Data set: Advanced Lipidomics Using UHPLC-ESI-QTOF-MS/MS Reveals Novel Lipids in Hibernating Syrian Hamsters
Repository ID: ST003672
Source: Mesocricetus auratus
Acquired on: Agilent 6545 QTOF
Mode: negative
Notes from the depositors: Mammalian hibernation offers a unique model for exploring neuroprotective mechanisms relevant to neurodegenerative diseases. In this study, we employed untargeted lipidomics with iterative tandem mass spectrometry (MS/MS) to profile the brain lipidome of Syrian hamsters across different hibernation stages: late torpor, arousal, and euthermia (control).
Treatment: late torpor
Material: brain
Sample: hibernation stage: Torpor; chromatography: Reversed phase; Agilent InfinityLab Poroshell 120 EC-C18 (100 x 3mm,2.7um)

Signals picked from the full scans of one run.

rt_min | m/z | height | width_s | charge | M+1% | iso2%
0.84 | 606.268 | 1.8e3 | 4 | - | - | -
0.84 | 321.170 | 1.8e3 | 6 | - | - | -
0.84 | 367.174 | 1.8e3 | 7 | - | - | -
0.84 | 183.138 | 1.6e3 | 8 | - | - | -
0.84 | 268.163 | 1.6e3 | 3 | - | - | -
0.84 | 624.278 | 1.6e3 | 5 | - | - | -
0.84 | 421.222 | 1.6e3 | 11 | - | - | -
0.84 | 497.239 | 1.5e3 | 9 | - | - | -
0.84 | 393.190 | 1.3e3 | 11 | - | - | -
0.84 | 351.180 | 1.3e3 | 9 | - | - | -
0.84 | 371.178 | 1.3e3 | 6 | - | - | -
0.84 | 149.097 | 1.3e3 | 8 | - | - | -
0.84 | 566.272 | 1.2e3 | 8 | - | - | -
0.84 | 499.253 | 1.2e3 | 6 | - | - | -
0.84 | 469.243 | 1.1e3 | 4 | - | - | -
0.84 | 457.207 | 9.8e2 | 5 | - | - | -
0.84 | 265.144 | 6.1e3 | 5 | 1 | 19 | -
0.84 | 227.128 | 5.8e3 | 7 | - | - | -
0.84 | 369.228 | 5.5e3 | 8 | 1 | 27 | -
0.84 | 263.129 | 4.8e3 | 6 | - | - | -
0.84 | 297.134 | 3.8e3 | 10 | - | - | -
0.84 | 546.248 | 3.8e3 | 4 | 1 | 34 | -
0.84 | 564.257 | 3.5e3 | 6 | 1 | 38 | -
0.84 | 411.238 | 3.2e3 | 7 | 1 | 34 | -
0.84 | 264.129 | 2.5e3 | 3 | - | - | -
0.84 | 290.142 | 2.5e3 | 2 | - | - | -
0.84 | 144.045 | 2.4e3 | 5 | - | - | -
0.84 | 261.134 | 2.0e3 | 10 | - | - | -
0.84 | 437.217 | 2.0e3 | 12 | - | - | -
0.84 | 341.197 | 1.8e3 | 8 | - | - | -
0.84 | 411.202 | 1.7e3 | 9 | - | - | -
0.84 | 257.142 | 1.6e3 | 2 | - | - | -
0.84 | 453.249 | 1.4e3 | 4 | - | - | -
0.84 | 465.205 | 1.4e3 | 4 | - | - | -
0.84 | 375.169 | 1.4e3 | 3 | - | - | -
0.84 | 295.154 | 1.4e3 | 11 | - | - | -
0.84 | 301.201 | 1.3e3 | 7 | - | - | -
0.84 | 434.204 | 1.2e3 | 2 | - | - | -
0.84 | 572.264 | 1.1e3 | 9 | - | - | -
0.84 | 477.215 | 1.1e3 | 7 | - | - | -
0.85 | 375.217 | 5.8e3 | 6 | - | - | -
0.85 | 153.128 | 3.5e3 | 3 | - | - | -
0.85 | 219.102 | 3.0e3 | 6 | - | - | -
0.85 | 574.278 | 2.4e3 | 5 | 1 | 53 | -
0.85 | 588.259 | 2.2e3 | 5 | - | - | -
0.85 | 165.128 | 2.1e3 | 7 | - | - | -
0.85 | 457.243 | 1.9e3 | 10 | - | - | -
0.85 | 317.160 | 1.8e3 | 7 | - | - | -
0.85 | 459.221 | 1.7e3 | 6 | - | - | -
0.85 | 473.239 | 1.7e3 | 8 | - | - | -
0.85 | 209.155 | 1.6e3 | 4 | - | - | -
0.85 | 255.160 | 1.6e3 | 9 | - | - | -
0.85 | 198.120 | 1.4e3 | 6 | - | - | -
0.85 | 420.185 | 1.4e3 | 3 | - | - | -
0.85 | 351.120 | 1.1e3 | 2 | - | - | -
0.85 | 489.235 | 1.0e3 | 2 | - | - | -
0.86 | 391.212 | 7.2e3 | 4 | 1 | 23 | -
0.86 | 209.118 | 6.8e3 | 8 | - | - | -
0.86 | 548.262 | 3.7e3 | 5 | 1 | 36 | -
0.86 | 299.149 | 3.5e3 | 6 | - | - | -
0.86 | 283.154 | 2.8e3 | 7 | - | - | -
0.86 | 343.212 | 2.6e3 | 9 | - | - | -
0.86 | 323.185 | 2.0e3 | 11 | - | - | -
0.86 | 207.139 | 1.7e3 | 12 | - | - | -
0.86 | 271.154 | 1.6e3 | 6 | - | - | -
0.86 | 212.165 | 1.6e3 | 2 | - | - | -
0.86 | 576.293 | 1.4e3 | 6 | - | - | -
0.86 | 245.118 | 1.4e3 | 8 | - | - | -
0.86 | 273.141 | 1.3e3 | 6 | - | - | -
0.86 | 459.259 | 1.3e3 | 10 | - | - | -
0.86 | 374.216 | 1.3e3 | 12 | - | - | -
0.86 | 518.260 | 1.2e3 | 2 | - | - | -
0.86 | 475.255 | 1.0e3 | 4 | - | - | -
0.86 | 355.210 | 9.6e2 | 6 | - | - | -
0.87 | 129.092 | 7.1e3 | 4 | - | - | -
0.87 | 368.059 | 5.6e3 | 2 | - | - | -
0.87 | 281.139 | 5.3e3 | 6 | 1 | 20 | -
0.87 | 256.155 | 3.7e3 | 4 | - | - | -
0.87 | 269.139 | 3.4e3 | 9 | - | - | -
0.87 | 359.171 | 3.2e3 | 4 | - | - | -
0.87 | 241.145 | 3.0e3 | 5 | - | - | -
0.87 | 397.222 | 2.2e3 | 9 | - | - | -
0.87 | 329.164 | 2.1e3 | 6 | - | - | -
0.87 | 387.191 | 2.0e3 | 4 | - | - | -
0.87 | 217.122 | 2.0e3 | 8 | - | - | -
0.87 | 168.103 | 1.5e3 | 2 | - | - | -
0.87 | 301.166 | 1.2e3 | 10 | - | - | -
0.87 | 550.276 | 1.2e3 | 6 | - | - | -
0.87 | 335.125 | 1.1e3 | 2 | - | - | -
0.88 | 325.198 | 5.2e3 | 9 | - | - | -
0.88 | 242.176 | 5.0e3 | 3 | - | - | -
0.88 | 108.021 | 4.5e3 | 11 | - | - | -
0.88 | 341.160 | 4.3e3 | 4 | - | - | -
0.88 | 191.107 | 4.3e3 | 4 | - | - | -
0.88 | 343.176 | 3.9e3 | 4 | - | - | -
0.88 | 253.144 | 3.6e3 | 7 | - | - | -
0.88 | 247.134 | 3.4e3 | 7 | - | - | -
0.88 | 373.199 | 3.1e3 | 8 | - | - | -
0.88 | 425.217 | 2.7e3 | 8 | - | - | -
0.88 | 141.128 | 2.5e3 | 3 | - | - | -
0.88 | 193.123 | 2.2e3 | 8 | - | - | -
0.88 | 283.191 | 2.1e3 | 11 | - | - | -
0.88 | 376.221 | 1.7e3 | 10 | - | - | -
0.88 | 217.144 | 1.2e3 | 3 | - | - | -
0.88 | 431.266 | 1.2e3 | 4 | - | - | -
0.89 | 303.145 | 7.4e3 | 3 | 1 | 19 | -
0.89 | 231.160 | 7.2e3 | 3 | - | - | -
0.89 | 181.123 | 6.3e3 | 5 | - | - | -
0.89 | 221.118 | 5.8e3 | 7 | 1 | 20 | -
0.89 | 377.232 | 4.7e3 | 10 | 1 | 27 | -
0.89 | 223.133 | 3.9e3 | 6 | - | - | -
0.89 | 235.133 | 3.8e3 | 8 | 1 | 23 | -
0.89 | 267.159 | 3.3e3 | 6 | - | - | -
0.89 | 199.097 | 3.1e3 | 13 | - | - | -
0.89 | 163.112 | 3.1e3 | 3 | - | - | -
0.89 | 455.228 | 2.3e3 | 10 | 1 | 34 | -
0.89 | 526.277 | 2.2e3 | 7 | - | - | -
0.89 | 165.978 | 2.1e3 | 2 | - | - | -
0.89 | 158.975 | 2.0e3 | 11 | - | - | -
0.89 | 413.216 | 1.8e3 | 11 | - | - | -
0.89 | 145.097 | 1.8e3 | 21 | - | - | -
0.89 | 510.282 | 1.5e3 | 10 | - | - | -
0.89 | 319.131 | 1.2e3 | 2 | - | - | -
0.89 | 530.254 | 1.1e3 | 6 | - | - | -
0.89 | 361.226 | 1.1e3 | 2 | - | - | -
0.89 | 487.302 | 1.1e3 | 15 | - | - | -
0.89 | 243.123 | 7.0e3 | 3 | - | - | -
0.89 | 155.107 | 5.4e3 | 7 | - | - | -
0.89 | 285.133 | 3.9e3 | 6 | - | - | -
0.89 | 542.271 | 1.9e3 | 5 | - | - | -
0.89 | 455.264 | 1.4e3 | 5 | - | - | -
0.89 | 437.253 | 1.4e3 | 7 | - | - | -
0.89 | 527.281 | 1.3e3 | 7 | - | - | -
0.89 | 185.154 | 1.3e3 | 3 | - | - | -
0.89 | 130.944 | 1.2e3 | 11 | - | - | -
0.89 | 236.104 | 1.1e3 | 2 | - | - | -
0.89 | 511.288 | 1.1e3 | 8 | - | - | -
0.89 | 439.269 | 1.1e3 | 8 | - | - | -
0.89 | 431.191 | 9.8e2 | 3 | - | - | -
0.90 | 186.114 | 3.8e3 | 3 | - | - | -
0.90 | 199.133 | 3.5e3 | 8 | - | - | -
0.90 | 237.112 | 3.0e3 | 9 | - | - | -
0.90 | 315.195 | 2.5e3 | 9 | - | - | -
0.90 | 395.207 | 2.3e3 | 12 | 1 | 38 | -
0.90 | 313.178 | 2.1e3 | 4 | - | - | -
0.90 | 205.123 | 2.0e3 | 12 | - | - | -
0.90 | 313.201 | 1.6e3 | 6 | - | - | -
0.90 | 385.181 | 1.1e3 | 6 | - | - | -
0.91 | 179.107 | 6.4e3 | 9 | - | - | -
0.91 | 225.160 | 6.0e3 | 191 | - | - | -
0.91 | 165.055 | 4.5e3 | 3 | - | - | -
0.91 | 213.149 | 4.1e3 | 4 | - | - | -
0.91 | 213.055 | 3.8e3 | 5 | 1 | 20 | -
0.91 | 281.175 | 3.0e3 | 8 | - | - | -
0.91 | 269.189 | 1.9e3 | 5 | - | - | -
0.91 | 101.933 | 1.4e3 | 9 | - | - | -
0.91 | 227.164 | 1.4e3 | 9 | - | - | -
0.92 | 219.138 | 7.5e3 | 5 | 1 | 18 | -
0.92 | 167.107 | 5.2e3 | 7 | - | - | -
0.92 | 381.227 | 4.2e3 | 8 | 1 | 26 | -
0.92 | 195.051 | 1.8e3 | 12 | - | - | -
0.92 | 331.247 | 1.6e3 | 8 | - | - | -
0.92 | 361.201 | 1.4e3 | 7 | - | - | -
0.92 | 297.169 | 1.4e3 | 8 | - | - | -
0.92 | 279.160 | 1.3e3 | 7 | - | - | -
0.92 | 508.267 | 1.1e3 | 8 | - | - | -
0.92 | 203.144 | 9.9e2 | 4 | - | - | -
0.92 | 243.160 | 9.8e2 | 5 | - | - | -
0.93 | 143.107 | 7.3e3 | 3 | - | - | -
0.93 | 395.243 | 3.6e3 | 12 | - | - | -
0.93 | 377.197 | 2.9e3 | 6 | 1 | 26 | -
0.93 | 289.180 | 2.3e3 | 4 | - | - | -
0.93 | 201.149 | 2.2e3 | 3 | - | - | -
0.93 | 231.139 | 2.2e3 | 2 | - | - | -
0.93 | 195.138 | 1.8e3 | 11 | - | - | -
0.93 | 415.192 | 1.2e3 | 5 | - | - | -
0.93 | 442.252 | 1.0e3 | 7 | - | - | -
0.94 | 439.233 | 2.5e3 | 11 | - | - | -
0.94 | 239.165 | 1.8e3 | 8 | - | - | -
0.94 | 152.034 | 1.5e3 | 3 | - | - | -
0.94 | 154.012 | 9.9e2 | 24 | - | - | -
0.94 | 379.248 | 4.3e3 | 8 | 1 | 28 | -
0.94 | 295.191 | 4.3e3 | 7 | 1 | 26 | -
0.94 | 270.171 | 2.2e3 | 3 | - | - | -
0.95 | 331.191 | 7.2e3 | 7 | 1 | 23 | -
0.95 | 345.172 | 1.4e3 | 4 | - | - | -
0.95 | 483.259 | 1.4e3 | 10 | - | - | -
0.95 | 360.226 | 1.2e3 | 8 | - | - | -
0.96 | 285.181 | 2.8e3 | 210 | - | - | -
0.96 | 440.236 | 1.0e3 | 7 | - | - | -
0.97 | 441.249 | 2.6e3 | 8 | - | - | -
0.97 | 399.237 | 1.3e3 | 10 | - | - | -
0.97 | 431.184 | 1.1e3 | 6 | - | - | -
0.98 | 277.182 | 5.6e3 | 3 | 1 | 21 | -
0.98 | 399.270 | 2.7e3 | 48 | 1 | 34 | -
0.98 | 357.225 | 2.7e3 | 4 | - | - | -
0.98 | 341.269 | 2.7e3 | 3 | 1 | 26 | -
0.98 | 241.180 | 2.1e3 | 4 | - | - | -
0.98 | 293.211 | 1.7e3 | 7 | - | - | -
0.98 | 383.242 | 1.7e3 | 3 | - | - | -
